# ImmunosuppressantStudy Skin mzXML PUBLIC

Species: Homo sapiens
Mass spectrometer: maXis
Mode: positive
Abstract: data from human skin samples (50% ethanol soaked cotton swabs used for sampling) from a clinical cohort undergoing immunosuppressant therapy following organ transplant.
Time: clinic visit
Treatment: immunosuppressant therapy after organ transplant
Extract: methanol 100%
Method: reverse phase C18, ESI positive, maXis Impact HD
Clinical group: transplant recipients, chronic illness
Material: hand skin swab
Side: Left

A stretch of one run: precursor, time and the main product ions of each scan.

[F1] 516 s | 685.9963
**strong (> 15 %)** 284.266 283.264
**weak (≤ 15 %)** 377.217 341.307 333.190 311.294 285.267 267.155 255.233 239.234 227.128 189.112 109.101 95.086

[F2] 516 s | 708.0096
**strong (> 15 %)** 284.267 283.263
**weak (≤ 15 %)** 705.492 451.230 377.213 313.299 311.296 285.269 283.163 256.237 255.232 239.242 133.088 115.076

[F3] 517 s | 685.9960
**strong (> 15 %)** 284.265 283.263
**weak (≤ 15 %)** 421.240 377.212 333.187 312.299 311.296 285.270 255.231 239.234 177.112 133.087

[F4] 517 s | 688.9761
**strong (> 15 %)** 688.974 284.267 283.263
**weak (≤ 15 %)** 686.456 431.276 421.237 377.216 333.186 311.292 285.269 255.233 189.111 109.100 95.085

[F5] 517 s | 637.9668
**strong (> 15 %)** 635.444 601.426 487.324 429.282 427.302 371.238 233.175 231.196 173.153 117.092 115.112
**weak (≤ 15 %)** 563.375 503.353 387.279

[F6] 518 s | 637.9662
**strong (> 15 %)** 635.460 429.283 371.242 369.259 311.218 231.197 175.133 173.154 117.092 115.112
**weak (≤ 15 %)** 636.439 485.343 445.316 174.156

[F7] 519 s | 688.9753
**strong (> 15 %)** 688.975 284.266 283.263
**weak (≤ 15 %)** 431.275 419.220 405.222 377.215 333.187 327.289 311.292 285.268 255.230 239.234 227.129

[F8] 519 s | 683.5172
**strong (> 15 %)** 284.266 283.263
**weak (≤ 15 %)** 680.551 455.294 415.336 377.214 312.298 311.293 285.270 255.231 239.238 133.086 95.086

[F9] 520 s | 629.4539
**strong (> 15 %)** 445.315 429.286 427.303 371.241 369.264 233.174 231.195 175.134 173.153 117.091 115.111
**weak (≤ 15 %)** 601.428 543.388 311.215

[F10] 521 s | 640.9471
**strong (> 15 %)** 640.947
**weak (≤ 15 %)** 503.354 429.282 427.301 371.240 369.262 311.218 283.263 231.194 173.153 117.091 115.112

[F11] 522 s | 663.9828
**strong (> 15 %)** 284.266 283.263
**weak (≤ 15 %)** 662.464 661.470 377.216 333.187 311.293 285.269 255.232 123.117 95.085

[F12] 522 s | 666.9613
**strong (> 15 %)** 666.963 284.267 283.263
**weak (≤ 15 %)** 663.489 421.239 379.248 378.220 377.217 333.187 311.293 285.269 281.245 255.234 95.086

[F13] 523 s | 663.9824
**strong (> 15 %)** 284.267 283.263
**weak (≤ 15 %)** 662.472 661.467 505.386 377.213 333.184 312.297 311.292 285.271 255.231 239.236 95.087 89.060

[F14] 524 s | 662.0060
**strong (> 15 %)** 284.266 283.263
**weak (≤ 15 %)** 659.493 505.384 421.241 377.219 311.296 285.270 255.232 133.088 95.085

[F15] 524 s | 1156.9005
**strong (> 15 %)** 1156.901 312.298 311.294 284.266 283.263
**weak (≤ 15 %)** 415.340 355.316 313.301 251.131 207.103 177.113 147.047 133.086 119.052

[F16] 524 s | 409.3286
**strong (> 15 %)** 409.328
**weak (≤ 15 %)** 393.353 351.222 283.824 270.313 184.893 163.160 161.090 157.107 135.118 121.099 121.066 109.071 90.972

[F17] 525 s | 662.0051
**strong (> 15 %)** 284.266 283.263
**weak (≤ 15 %)** 659.487 659.452 421.240 377.212 333.190 311.293 285.270 255.230 177.112 133.087 117.090 95.086

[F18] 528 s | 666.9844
**strong (> 15 %)** 284.265 283.262 173.153 115.112
**weak (≤ 15 %)** 429.279 427.300 371.240 369.261 311.294 255.231 233.173 231.194 174.156 117.091

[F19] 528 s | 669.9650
**strong (> 15 %)** 669.965
**weak (≤ 15 %)** 667.961 667.463 666.959 666.457 429.279 371.241 369.261 311.219 231.194 185.132 173.154 117.091 115.111

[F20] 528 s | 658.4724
**strong (> 15 %)** 284.266 283.263 173.153 117.092
**weak (≤ 15 %)** 487.322 429.280 427.300 387.275 371.241 369.260 347.215 255.155 231.195 115.112

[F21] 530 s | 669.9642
**strong (> 15 %)** 669.965
**weak (≤ 15 %)** 668.452 667.456 666.958 666.460 429.280 427.298 371.237 369.259 231.193 174.157 173.153 117.091 115.111

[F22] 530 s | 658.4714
**strong (> 15 %)** 467.370 429.278 427.301 405.221 371.235 369.260 311.217 283.262 233.172 231.192 175.131 173.153 117.091 115.112

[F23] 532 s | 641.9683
**strong (> 15 %)** 284.266 283.262
**weak (≤ 15 %)** 640.459 639.460 421.237 387.248 385.198 361.236 333.168 311.294 293.211 285.268 255.232 199.170

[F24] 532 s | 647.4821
**strong (> 15 %)** 647.477 645.948 645.458 644.947 644.448
**weak (≤ 15 %)** 392.249 391.244 389.227 363.213 361.196 347.215 333.202 333.164 305.175

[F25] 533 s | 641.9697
**strong (> 15 %)** 284.266 283.263
**weak (≤ 15 %)** 640.455 639.466 421.240 389.232 377.213 345.201 333.203 311.295 285.269 255.232 239.238 199.167

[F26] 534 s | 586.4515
**strong (> 15 %)** 412.364 411.362
**weak (≤ 15 %)** 563.388 413.376 398.349 397.344 331.210 329.210 303.158 301.140 213.113 175.097 145.104 107.047

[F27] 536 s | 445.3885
**strong (> 15 %)** 443.330 150.027 149.024
**weak (≤ 15 %)** 443.261 443.222 399.239 287.108 186.096 184.894 167.030 165.099 100.079

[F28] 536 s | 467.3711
**strong (> 15 %)** 467.370
**weak (≤ 15 %)** 394.335 393.334 393.286 351.320 330.192 329.171 242.289 227.049 205.141 191.182 179.067 135.121 98.104

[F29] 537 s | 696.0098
**strong (> 15 %)** 429.282 371.239 233.175 231.195 174.157 173.154 117.091 115.112
**weak (≤ 15 %)** 445.312 427.302 387.272 369.263 255.156 175.132

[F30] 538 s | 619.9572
**strong (> 15 %)** 284.267 283.263 227.201
**weak (≤ 15 %)** 618.449 617.440 540.004 377.214 363.214 311.294 285.265 263.161 255.231 228.206 109.103

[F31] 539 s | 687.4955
**strong (> 15 %)** 687.488 685.499 431.270 429.276 401.226 371.239 369.259 361.234 347.216 231.195 175.132 173.153 117.091 115.111

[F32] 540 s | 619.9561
**strong (> 15 %)** 617.437 284.266 283.263 227.202
**weak (≤ 15 %)** 618.441 395.369 363.215 361.233 311.293 263.163 255.230 229.209 228.205 211.091

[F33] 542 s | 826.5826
**strong (> 15 %)** 825.035 824.667 824.611 312.294 311.294 283.263 177.093 109.102
**weak (≤ 15 %)** 823.597 822.591 377.215 313.302 123.047 115.076

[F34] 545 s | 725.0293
**strong (> 15 %)** 723.527 429.280 371.241 233.175 231.196 185.135 173.154 117.093 115.113
**weak (≤ 15 %)** 601.425 427.306 311.222 214.156 174.158

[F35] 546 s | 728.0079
**strong (> 15 %)** 728.007
**weak (≤ 15 %)** 726.495 725.581 487.324 429.279 387.275 371.241 369.260 289.238 231.196 185.133 173.154 117.093 115.112

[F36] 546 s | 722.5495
**strong (> 15 %)** 429.284 371.238 289.235 283.264 233.174 231.194 175.132 173.153 117.091 115.112
**weak (≤ 15 %)** 719.512 369.259 311.217 255.153

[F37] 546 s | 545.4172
**strong (> 15 %)** 545.416 264.163 263.162 233.115
**weak (≤ 15 %)** 543.404 407.234 261.145 252.129 251.125 234.118 233.049 217.116 153.121 151.036

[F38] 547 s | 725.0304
**strong (> 15 %)** 487.323 445.316 429.284 369.263 233.176 231.196 173.154 117.092 115.112
**weak (≤ 15 %)** 371.240 311.219 185.134 175.134 174.158

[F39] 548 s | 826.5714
**strong (> 15 %)** 826.567 312.297 311.294
**weak (≤ 15 %)** 825.002 824.599 824.089 429.250 421.240 377.216 313.299 283.261 177.164 171.138 117.091

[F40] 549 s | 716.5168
**strong (> 15 %)** 601.432 543.387 487.325 431.275 371.238 369.259 311.220 297.276 283.263 233.176 231.197 173.154 117.093 115.111

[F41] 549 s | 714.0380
**strong (> 15 %)** 712.483 429.278 427.299 371.240 311.293 297.279 283.263 233.174 231.197 173.154 117.091 115.112
**weak (≤ 15 %)** 645.443 431.274

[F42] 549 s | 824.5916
**strong (> 15 %)** 312.298 311.294
**weak (≤ 15 %)** 824.593 821.603 513.337 501.305 421.244 377.213 313.299 283.262 255.231 223.122 177.112 133.084

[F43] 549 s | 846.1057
**strong (> 15 %)** 312.297 311.294
**weak (≤ 15 %)** 844.597 844.557 844.056 843.581 377.216 313.301 309.279 284.268 283.264 133.088 123.119 87.044

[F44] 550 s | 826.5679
**strong (> 15 %)** 826.566 312.297 311.294
**weak (≤ 15 %)** 824.646 824.587 824.094 377.213 343.246 313.297 283.263 256.234 255.231 227.201 109.100

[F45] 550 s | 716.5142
**strong (> 15 %)** 646.450 445.311 431.276 429.279 371.238 369.262 311.291 311.215 297.278 283.261 233.175 173.154 117.091 115.111

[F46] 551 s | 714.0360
**strong (> 15 %)** 712.478 645.448 431.274 429.273 311.293 297.279 284.262 283.263 269.246 231.192 175.133 173.154 117.090 115.112

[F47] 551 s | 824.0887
**strong (> 15 %)** 312.296 311.293
**weak (≤ 15 %)** 824.086 821.880 821.605 421.242 355.320 313.298 283.261 267.266 255.232 227.200 177.111 133.086

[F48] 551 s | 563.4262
**strong (> 15 %)** 563.423 561.411 561.327
**weak (≤ 15 %)** 371.287 347.187 311.189 310.306 299.299 284.224 283.167 282.276 279.161 270.227 147.121

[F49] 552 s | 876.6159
**strong (> 15 %)** 312.296 311.293 284.266 283.262
**weak (≤ 15 %)** 876.619 874.609 873.626 421.240 377.214 309.279 285.266 221.138 133.085 95.085

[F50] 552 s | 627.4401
**strong (> 15 %)** 624.523 621.417 525.337 505.335 469.366 447.289 389.248 373.240 345.208 344.190 331.211 317.173 315.153 173.152

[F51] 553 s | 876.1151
**strong (> 15 %)** 312.297 311.293 284.266 283.262
**weak (≤ 15 %)** 876.115 874.612 873.595 872.619 377.214 313.300 309.278 285.269 177.114 133.086

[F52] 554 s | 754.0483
**strong (> 15 %)** 751.604 561.391 411.366 311.291 311.214 283.260 233.174 231.194 227.198 173.153 117.091 115.111
**weak (≤ 15 %)** 629.431 497.322

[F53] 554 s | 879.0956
**strong (> 15 %)** 879.096 312.298 311.295 284.266 283.263
**weak (≤ 15 %)** 877.110 876.617 876.113 377.214 333.189 313.301 309.281 285.271 133.085

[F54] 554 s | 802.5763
**strong (> 15 %)** 312.297 311.294
**weak (≤ 15 %)** 802.568 800.631 800.551 799.573 483.346 421.248 339.326 319.192 313.303 283.260 137.132 117.094

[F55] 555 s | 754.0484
**strong (> 15 %)** 751.602 429.283 233.175 231.196 175.130 173.153 117.092 115.112
**weak (≤ 15 %)** 601.422 371.239 369.261 313.201 291.221 227.199

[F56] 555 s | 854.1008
**strong (> 15 %)** 312.298 311.294 284.265 283.262
**weak (≤ 15 %)** 854.100 851.623 421.240 377.215 313.299 285.272 281.250 267.266 177.112 133.085

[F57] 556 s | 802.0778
**strong (> 15 %)** 312.297 311.294
**weak (≤ 15 %)** 802.072 799.571 421.245 377.212 339.331 333.188 313.299 283.262 177.111 173.152 133.087 95.085

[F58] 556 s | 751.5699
**strong (> 15 %)** 429.283 371.239 369.259 233.175 231.196 175.133 173.153 117.092 115.113
**weak (≤ 15 %)** 749.548 561.391 487.319 387.272 174.157

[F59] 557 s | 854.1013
**strong (> 15 %)** 312.298 311.293 284.266 283.262
**weak (≤ 15 %)** 854.099 851.583 485.307 421.239 377.214 313.300 289.160 285.268 177.111 133.086

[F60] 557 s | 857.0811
**strong (> 15 %)** 857.078 312.297 311.295 284.266 283.262
**weak (≤ 15 %)** 855.113 854.602 854.371 854.099 853.615 421.239 377.213 333.188 313.298

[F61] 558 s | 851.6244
**strong (> 15 %)** 312.297 311.294 284.266 283.263
**weak (≤ 15 %)** 851.613 443.369 421.237 377.213 333.187 313.299 309.276 177.112 133.087 89.062

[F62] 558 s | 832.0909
**strong (> 15 %)** 312.298 311.294 284.268 283.263
**weak (≤ 15 %)** 832.093 830.117 829.587 421.243 377.214 333.189 313.302 285.269 177.112 133.087

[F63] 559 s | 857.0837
**strong (> 15 %)** 857.085 312.297 311.295 284.266 283.263
**weak (≤ 15 %)** 855.107 854.668 854.610 854.111 557.366 421.240 377.214 333.189 285.270

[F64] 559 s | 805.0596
**strong (> 15 %)** 805.060 312.299 311.295
**weak (≤ 15 %)** 802.902 802.579 802.224 802.087 421.236 377.218 355.314 313.302 284.269 283.264 177.113

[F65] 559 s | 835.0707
**strong (> 15 %)** 835.071 312.299 311.294 284.266 283.264
**weak (≤ 15 %)** 833.091 832.590 832.090 421.244 377.217 333.188 313.301 144.078 133.085

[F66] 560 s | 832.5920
**strong (> 15 %)** 312.297 311.294 284.266 283.264
**weak (≤ 15 %)** 832.592 830.119 829.601 421.240 377.215 327.288 313.302 285.268 177.112 133.086

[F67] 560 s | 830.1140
**strong (> 15 %)** 312.298 311.294 284.268 283.264
**weak (≤ 15 %)** 827.593 421.242 377.215 327.288 313.301 285.272 221.138 177.112 133.086 89.061

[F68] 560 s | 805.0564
**strong (> 15 %)** 805.058 312.296 311.294 283.263
**weak (≤ 15 %)** 803.086 802.888 802.583 802.079 377.218 313.302 284.265 177.111 133.086 95.087

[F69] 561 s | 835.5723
**strong (> 15 %)** 835.571 833.631 312.297 311.294 284.265 283.263
**weak (≤ 15 %)** 833.451 832.592 832.093 421.245 377.213 333.189 237.222 133.085

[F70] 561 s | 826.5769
**strong (> 15 %)** 312.296 311.293 284.266 283.262 177.112 133.086
**weak (≤ 15 %)** 824.635 823.572 811.650 441.429 309.276 221.136 131.069 89.061

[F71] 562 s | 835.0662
**strong (> 15 %)** 835.066 312.297 311.293 284.266 283.262
**weak (≤ 15 %)** 833.091 832.592 832.083 421.238 377.213 333.187 313.299 285.268 177.116

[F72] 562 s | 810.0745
**strong (> 15 %)** 312.297 311.293 284.266 283.262
**weak (≤ 15 %)** 810.076 807.590 806.571 421.238 377.215 333.190 313.300 285.270 177.112 133.087

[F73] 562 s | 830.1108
**strong (> 15 %)** 312.297 311.293 284.265 283.262
**weak (≤ 15 %)** 830.113 421.240 377.214 333.187 313.298 285.267 177.111 133.086 95.086 89.060

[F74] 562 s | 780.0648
**strong (> 15 %)** 312.297 311.294
**weak (≤ 15 %)** 780.066 777.574 377.213 355.321 313.302 283.264 231.193 177.112 173.154 133.087 117.093 95.086

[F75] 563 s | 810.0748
**strong (> 15 %)** 312.296 311.294 284.266 283.262
**weak (≤ 15 %)** 810.071 421.240 377.213 333.185 313.298 285.268 177.112 133.085 95.087 89.061

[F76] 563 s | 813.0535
**strong (> 15 %)** 813.054 312.296 311.294 284.266 283.262
**weak (≤ 15 %)** 811.074 810.576 810.071 485.305 421.238 377.213 333.186 313.300 285.266

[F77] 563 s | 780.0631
**strong (> 15 %)** 312.297 311.293
**weak (≤ 15 %)** 780.059 777.583 377.215 313.300 309.277 283.262 267.268 177.113 173.151 133.086 117.089 115.112

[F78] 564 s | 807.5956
**strong (> 15 %)** 312.297 311.294 284.265 283.262
**weak (≤ 15 %)** 807.587 805.564 805.053 804.555 421.241 377.213 313.301 285.268 177.111 133.085

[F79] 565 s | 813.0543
**strong (> 15 %)** 813.055 312.297 311.294 284.266 283.262
**weak (≤ 15 %)** 811.074 810.575 810.069 782.542 421.239 377.210 313.302 285.266 117.092

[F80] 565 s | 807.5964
**strong (> 15 %)** 312.296 311.294 284.266 283.263
**weak (≤ 15 %)** 805.057 804.554 421.238 377.214 333.191 327.289 313.299 177.111 133.086 89.061

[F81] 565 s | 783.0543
**strong (> 15 %)** 783.044 312.297 311.294 283.262
**weak (≤ 15 %)** 780.560 377.212 313.299 284.266 231.195 214.155 173.153 133.085 117.091 115.111

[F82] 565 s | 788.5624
**strong (> 15 %)** 786.550 786.049 785.547 312.296 311.294 284.265 283.262
**weak (≤ 15 %)** 788.561 787.052 421.237 377.214 333.188 285.270 133.087

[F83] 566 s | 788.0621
**strong (> 15 %)** 786.550 786.049 785.548 312.297 311.294 284.266 283.263
**weak (≤ 15 %)** 788.057 421.238 377.213 313.301 285.267 177.112 133.086

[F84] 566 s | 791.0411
**strong (> 15 %)** 791.042 312.297 311.294 284.266 283.263
**weak (≤ 15 %)** 789.059 788.566 788.060 787.567 787.052 421.240 377.215 313.302 285.266

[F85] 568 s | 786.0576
**strong (> 15 %)** 786.049 312.297 311.294 284.265 283.263
**weak (≤ 15 %)** 784.050 783.546 783.043 782.541 377.213 313.300 173.153 133.086 115.112

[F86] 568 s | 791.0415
**strong (> 15 %)** 791.041 312.297 311.293 284.265 283.262
**weak (≤ 15 %)** 789.068 788.562 788.056 787.558 787.049 377.213 333.188 313.299 285.268

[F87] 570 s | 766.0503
**strong (> 15 %)** 312.297 311.294 284.267 283.263
**weak (≤ 15 %)** 766.047 764.524 764.182 763.547 763.008 483.267 377.214 333.188 285.267 97.101

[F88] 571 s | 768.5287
**strong (> 15 %)** 768.529 312.298 311.294 284.267 283.263
**weak (≤ 15 %)** 766.552 766.049 513.341 421.240 377.214 333.188 313.301 285.268 281.248

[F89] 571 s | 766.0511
**strong (> 15 %)** 312.298 311.295 284.267 283.263
**weak (≤ 15 %)** 766.048 763.512 763.010 762.514 421.243 377.214 333.188 313.301 285.268 133.087

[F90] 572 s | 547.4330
**strong (> 15 %)** 547.432 264.165 263.162
**weak (≤ 15 %)** 265.168 217.121 159.119 151.112 101.061

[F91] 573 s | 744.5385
**strong (> 15 %)** 312.297 311.294 284.266 283.262
**weak (≤ 15 %)** 744.533 741.496 741.000 421.239 377.214 333.187 313.300 285.268 177.111 133.086
